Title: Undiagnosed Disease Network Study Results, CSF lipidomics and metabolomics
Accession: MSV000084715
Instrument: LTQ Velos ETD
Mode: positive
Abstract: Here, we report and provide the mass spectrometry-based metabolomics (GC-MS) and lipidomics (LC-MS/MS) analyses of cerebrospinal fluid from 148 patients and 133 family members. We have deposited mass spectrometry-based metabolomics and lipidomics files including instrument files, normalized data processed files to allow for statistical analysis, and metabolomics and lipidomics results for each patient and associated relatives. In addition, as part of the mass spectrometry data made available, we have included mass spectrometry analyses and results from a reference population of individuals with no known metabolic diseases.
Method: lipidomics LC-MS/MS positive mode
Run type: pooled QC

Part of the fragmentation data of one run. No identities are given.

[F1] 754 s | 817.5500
{"masses": [632.275, 687.450, 688.364, 732.139, 733.065, 743.818, 744.459, 757.409, 759.069, 781.173, 798.582, 799.439, 800.450, 817.543],
 "heights": [47, 47, 999, 24, 54, 106, 354, 44, 56, 23, 28, 40, 183, 104]}

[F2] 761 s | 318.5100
{"masses": [98.130, 99.086, 100.922, 111.121, 115.094, 124.070, 125.069, 137.008, 157.072, 157.940, 159.205, 165.158, 169.103, 181.184, 182.872, 191.194, 203.179, 213.103, 233.004, 243.257, 258.281, 259.094, 259.993, 260.970, 263.111, 270.175, 272.244, 276.963, 283.190, 290.292, 300.215, 301.133, 315.941],
 "heights": [62, 344, 89, 540, 122, 58, 70, 58, 672, 62, 139, 48, 187, 123, 72, 114, 61, 117, 83, 66, 132, 109, 116, 104, 56, 126, 118, 77, 204, 62, 408, 999, 52]}

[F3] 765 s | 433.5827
{"masses": [133.101, 134.102, 377.218, 402.178],
 "heights": [999, 21, 21, 102]}

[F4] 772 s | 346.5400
{"masses": [99.111, 108.097, 109.024, 127.121, 137.127, 157.161, 164.195, 169.178, 171.026, 203.228, 210.232, 217.166, 219.200, 241.006, 242.155, 243.124, 245.142, 247.196, 250.716, 258.175, 261.005, 262.280, 272.170, 286.159, 286.984, 288.125, 289.093, 300.987, 302.122, 304.142, 311.301, 314.154, 318.245, 328.208, 329.135, 331.697],
 "heights": [66, 86, 71, 156, 239, 84, 113, 88, 65, 107, 87, 228, 116, 98, 97, 67, 60, 80, 95, 56, 73, 155, 115, 237, 227, 162, 80, 66, 146, 192, 158, 184, 101, 999, 354, 85]}

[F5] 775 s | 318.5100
{"masses": [101.108, 109.104, 113.148, 115.107, 123.001, 127.109, 133.143, 147.086, 155.084, 156.921, 161.056, 167.159, 203.107, 220.174, 233.183, 243.028, 249.216, 257.115, 258.051, 259.017, 260.182, 261.075, 263.135, 272.214, 275.870, 277.147, 282.101, 283.141, 286.310, 300.162, 301.169],
 "heights": [115, 27, 46, 103, 32, 206, 32, 29, 57, 441, 37, 38, 53, 33, 71, 43, 79, 76, 60, 69, 120, 71, 75, 49, 49, 37, 35, 98, 80, 252, 999]}

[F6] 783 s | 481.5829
{"masses": [121.150, 181.132, 182.058, 420.808, 448.806, 450.305],
 "heights": [269, 999, 26, 94, 212, 20]}

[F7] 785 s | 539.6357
{"masses": [105.059, 108.946, 221.760, 257.145],
 "heights": [999, 825, 757, 780]}

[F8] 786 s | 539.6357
{"masses": [231.143, 251.000, 253.131, 295.225, 311.225, 351.172, 365.351, 367.325, 371.188, 381.333, 409.298, 423.364, 439.304, 441.151, 451.270, 453.835, 455.096, 456.873, 463.122, 465.305, 467.287, 479.307, 480.246, 481.187, 482.243, 483.334, 484.126, 495.522, 502.535, 503.366, 505.421, 506.080, 513.195, 521.361, 522.192, 523.165],
 "heights": [106, 96, 144, 133, 148, 112, 145, 98, 130, 135, 239, 116, 143, 94, 227, 238, 266, 135, 116, 127, 154, 979, 412, 765, 231, 174, 174, 114, 88, 309, 94, 139, 119, 999, 636, 199]}

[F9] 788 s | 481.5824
{"masses": [120.081, 121.087, 163.076, 181.109, 182.112],
 "heights": [103, 799, 33, 999, 28]}

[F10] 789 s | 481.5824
{"masses": [120.039, 121.076, 181.102, 182.065, 421.500, 448.656, 449.496, 450.188, 463.451],
 "heights": [43, 258, 999, 39, 476, 203, 879, 21, 36]}

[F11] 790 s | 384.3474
{"masses": [156.101, 174.214, 269.223, 328.221, 366.254, 367.301, 384.343],
 "heights": [651, 16, 317, 132, 20, 22, 999]}

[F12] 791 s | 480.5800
{"masses": [120.052, 121.033, 180.125, 181.088, 422.878, 424.159, 447.514, 448.523, 449.488, 462.297, 463.194, 471.955],
 "heights": [55, 250, 53, 999, 37, 28, 55, 959, 81, 97, 92, 31]}

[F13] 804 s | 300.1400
{"masses": [72.076, 80.999, 133.078, 145.044, 159.987, 167.960, 185.879, 188.093, 194.957, 197.090, 208.199, 210.095, 212.257, 215.208, 225.184, 228.097, 240.155, 241.075, 241.999, 244.224, 254.146, 255.205, 256.184, 258.304, 264.276, 265.143, 268.146, 281.215, 282.338, 283.143, 285.300],
 "heights": [34, 22, 34, 41, 25, 38, 32, 20, 28, 32, 63, 23, 68, 118, 25, 34, 182, 82, 31, 38, 48, 41, 21, 80, 79, 116, 79, 23, 582, 999, 24]}

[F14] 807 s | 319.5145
{"masses": [95.094, 133.092, 151.151, 207.186, 223.275, 257.135, 259.059, 261.248, 263.031, 264.053, 287.359, 301.147, 302.245],
 "heights": [42, 21, 29, 22, 29, 22, 47, 44, 999, 94, 27, 119, 104]}

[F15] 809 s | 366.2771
{"masses": [85.120, 89.020, 121.013, 211.137, 229.139],
 "heights": [23, 45, 999, 285, 159]}

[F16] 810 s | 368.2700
{"masses": [91.012, 106.087, 121.042, 123.039, 201.893, 229.216, 322.312, 325.150],
 "heights": [201, 29, 63, 999, 21, 72, 28, 20]}

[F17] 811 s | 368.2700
{"masses": [91.009, 121.121, 122.139, 123.019, 211.189, 229.192, 350.271],
 "heights": [47, 43, 31, 999, 292, 170, 28]}

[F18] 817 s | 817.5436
{"masses": [265.052, 282.948, 535.442, 547.280, 557.426, 575.455, 799.549],
 "heights": [27, 999, 302, 22, 282, 49, 26]}

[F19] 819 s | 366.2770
{"masses": [89.006, 121.045, 211.191, 229.166, 305.996, 348.323, 349.332],
 "heights": [47, 999, 271, 166, 23, 50, 37]}

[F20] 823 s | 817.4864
{"masses": [264.951, 282.960, 535.476, 547.264, 557.475, 575.493],
 "heights": [28, 999, 273, 24, 278, 40]}

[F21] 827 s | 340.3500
{"masses": [97.117, 109.126, 111.148, 164.140, 185.219, 198.234, 199.205, 212.248, 241.273, 255.300, 269.307, 283.312, 304.372, 305.350, 322.353, 323.336],
 "heights": [21, 22, 28, 22, 21, 21, 25, 21, 39, 34, 38, 33, 559, 184, 999, 367]}

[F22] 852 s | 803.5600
{"masses": [203.123, 204.152, 219.143, 220.128, 221.105, 561.270, 562.221, 674.305, 729.336, 730.396, 784.432, 785.152, 786.335],
 "heights": [71, 43, 999, 770, 189, 35, 25, 30, 48, 131, 61, 57, 865]}

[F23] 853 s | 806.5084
{"masses": [241.127, 370.146, 588.320, 806.501],
 "heights": [33, 212, 458, 999]}

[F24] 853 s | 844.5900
{"masses": [369.060, 370.177, 408.196, 413.375, 426.073, 438.416, 442.098, 499.294, 515.579, 566.329, 573.488, 582.351, 612.737, 626.226, 708.715, 710.509, 724.522, 732.380, 746.184, 759.388, 760.201, 766.257, 775.373, 782.497, 784.434, 786.146, 786.794, 787.495, 788.438, 800.856, 802.112, 808.423, 809.597, 815.116, 827.006, 828.652],
 "heights": [103, 33, 68, 40, 32, 46, 73, 37, 50, 43, 32, 40, 46, 130, 124, 74, 61, 188, 45, 283, 96, 37, 50, 40, 121, 34, 41, 193, 999, 129, 99, 61, 48, 46, 33, 158]}

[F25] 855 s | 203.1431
{"masses": [95.133, 109.149, 119.085, 123.064, 143.080, 145.105, 147.136, 159.102, 161.027, 163.165, 170.142, 173.226, 175.168, 175.922, 185.200, 187.127, 188.180],
 "heights": [29, 61, 85, 206, 357, 368, 123, 143, 999, 21, 72, 45, 739, 121, 790, 132, 387]}

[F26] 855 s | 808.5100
{"masses": [152.007, 153.011, 219.175, 220.178, 241.157, 242.160, 243.164, 370.175, 371.178, 372.180, 588.343, 589.346, 590.349, 808.517],
 "heights": [92, 10, 47, 31, 46, 31, 6, 163, 161, 51, 37, 119, 98, 999]}

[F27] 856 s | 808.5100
{"masses": [241.159, 242.153, 370.160, 371.165, 372.174, 588.391, 589.389, 590.349, 808.521],
 "heights": [33, 21, 181, 175, 46, 164, 477, 254, 999]}

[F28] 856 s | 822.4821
{"masses": [300.220, 386.100, 518.263, 548.285, 604.328, 765.375, 766.449, 804.650, 805.664],
 "heights": [39, 75, 125, 100, 858, 25, 999, 28, 26]}

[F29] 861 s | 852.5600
{"masses": [304.944, 416.151, 420.319, 464.166, 503.318, 507.509, 531.443, 537.438, 576.300, 590.807, 605.958, 633.735, 634.481, 635.304, 716.370, 736.318, 749.976, 765.690, 766.804, 767.659, 768.315, 774.466, 792.738, 794.424, 795.360, 796.529, 802.809, 808.569, 809.458, 816.494, 817.620, 828.249, 830.775, 832.078, 834.580, 835.565],
 "heights": [203, 186, 250, 191, 263, 295, 189, 176, 183, 235, 187, 614, 518, 548, 218, 191, 194, 218, 335, 999, 642, 234, 479, 568, 272, 256, 380, 410, 314, 238, 259, 710, 340, 493, 938, 649]}

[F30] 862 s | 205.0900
{"masses": [121.012, 135.148, 145.171, 147.103, 149.058, 162.119, 163.186, 164.113, 172.189, 177.213],
 "heights": [49, 29, 42, 234, 999, 121, 140, 46, 21, 115]}

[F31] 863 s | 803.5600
{"masses": [203.169, 204.125, 219.119, 220.159, 221.149, 561.438, 562.273, 729.621, 730.477, 784.396, 785.084, 785.895, 786.497],
 "heights": [58, 52, 999, 719, 178, 20, 31, 37, 88, 28, 59, 193, 613]}

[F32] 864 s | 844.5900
{"masses": [299.084, 348.419, 389.313, 395.416, 408.328, 434.288, 481.988, 494.133, 570.422, 582.041, 598.505, 626.228, 629.419, 644.400, 659.566, 683.502, 690.659, 700.511, 702.056, 704.125, 713.587, 726.264, 728.419, 729.190, 756.209, 759.167, 785.753, 787.137, 788.398, 800.474, 806.020, 808.729, 814.018, 826.356, 827.761, 844.594],
 "heights": [108, 148, 101, 85, 515, 274, 128, 77, 95, 184, 75, 782, 74, 110, 108, 76, 206, 115, 128, 98, 91, 102, 94, 120, 258, 112, 409, 309, 327, 142, 130, 329, 74, 82, 205, 999]}

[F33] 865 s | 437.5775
{"masses": [90.126, 95.864, 97.101, 101.060, 102.066, 104.071, 154.065, 165.047, 182.876, 210.948, 304.203, 429.947],
 "heights": [128, 40, 40, 999, 239, 129, 54, 38, 38, 39, 49, 53]}

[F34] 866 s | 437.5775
{"masses": [101.038, 104.083, 126.170, 146.167, 182.180, 267.093, 293.325, 377.159, 379.145, 391.466, 393.339, 403.923, 419.356],
 "heights": [999, 75, 195, 23, 21, 20, 36, 50, 39, 28, 21, 21, 220]}

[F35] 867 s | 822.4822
{"masses": [241.157, 257.119, 370.151, 386.133, 518.334, 548.253, 576.371, 588.286, 604.280, 710.371, 737.116, 759.370, 762.317, 763.369, 764.727, 766.411, 778.086, 785.772, 794.529, 804.429, 805.684, 822.494],
 "heights": [20, 29, 62, 87, 26, 28, 15, 75, 596, 12, 51, 21, 29, 16, 30, 566, 12, 13, 253, 39, 43, 999]}

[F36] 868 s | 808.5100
{"masses": [241.197, 242.109, 370.135, 371.128, 372.078, 588.344, 589.347, 590.303, 723.197, 748.427, 751.235, 752.350, 772.259, 790.383, 791.339, 808.499],
 "heights": [13, 17, 94, 106, 54, 48, 203, 252, 8, 8, 11, 60, 7, 8, 5, 999]}

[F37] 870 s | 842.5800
{"masses": [334.291, 335.339, 394.843, 463.325, 485.277, 513.936, 519.192, 531.135, 531.797, 534.517, 535.509, 567.640, 578.185, 589.430, 666.511, 667.190, 692.228, 705.545, 712.626, 756.509, 757.238, 758.219, 760.271, 765.548, 771.210, 778.827, 779.552, 783.860, 785.555, 788.847, 795.777, 806.454, 807.774, 817.679, 824.556, 825.469],
 "heights": [390, 159, 170, 518, 745, 181, 278, 178, 367, 160, 270, 247, 587, 465, 328, 356, 318, 198, 160, 412, 713, 152, 146, 456, 235, 361, 855, 332, 371, 603, 338, 376, 364, 291, 394, 999]}

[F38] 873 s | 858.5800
{"masses": [424.893, 497.685, 547.542, 552.179, 578.208, 604.444, 634.283, 637.570, 640.185, 673.798, 691.604, 738.608, 740.230, 743.111, 756.965, 773.221, 773.908, 776.771, 781.616, 782.889, 795.386, 797.182, 798.604, 799.506, 800.417, 801.279, 802.426, 820.194, 822.295, 822.908, 826.561, 831.337, 840.497, 841.604, 848.972, 858.584],
 "heights": [84, 74, 70, 95, 81, 152, 81, 74, 304, 71, 71, 66, 71, 87, 58, 378, 78, 65, 169, 73, 102, 58, 258, 114, 265, 320, 235, 59, 315, 134, 82, 109, 424, 182, 72, 999]}

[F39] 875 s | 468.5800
{"masses": [85.097, 116.093, 132.076, 133.040, 134.995, 150.145, 171.069, 178.224, 183.012, 236.895, 250.251, 253.243, 277.313, 283.232, 300.954, 329.211, 332.371, 334.390, 336.682, 352.249, 381.282, 383.083, 407.175, 408.126, 409.048, 410.062, 411.082, 412.277, 413.117, 422.168, 423.334, 424.887, 436.329, 440.760, 450.275, 451.298],
 "heights": [197, 105, 830, 34, 362, 30, 65, 25, 57, 38, 24, 33, 39, 106, 25, 740, 45, 55, 61, 23, 25, 68, 28, 169, 174, 82, 50, 68, 52, 45, 24, 44, 29, 31, 190, 999]}

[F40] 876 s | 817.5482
{"masses": [114.074, 163.113, 175.162, 184.075, 219.175, 283.019, 351.946, 430.054, 461.201, 531.334, 543.140, 653.407, 798.583],
 "heights": [60, 98, 70, 57, 999, 189, 64, 63, 117, 63, 62, 60, 75]}
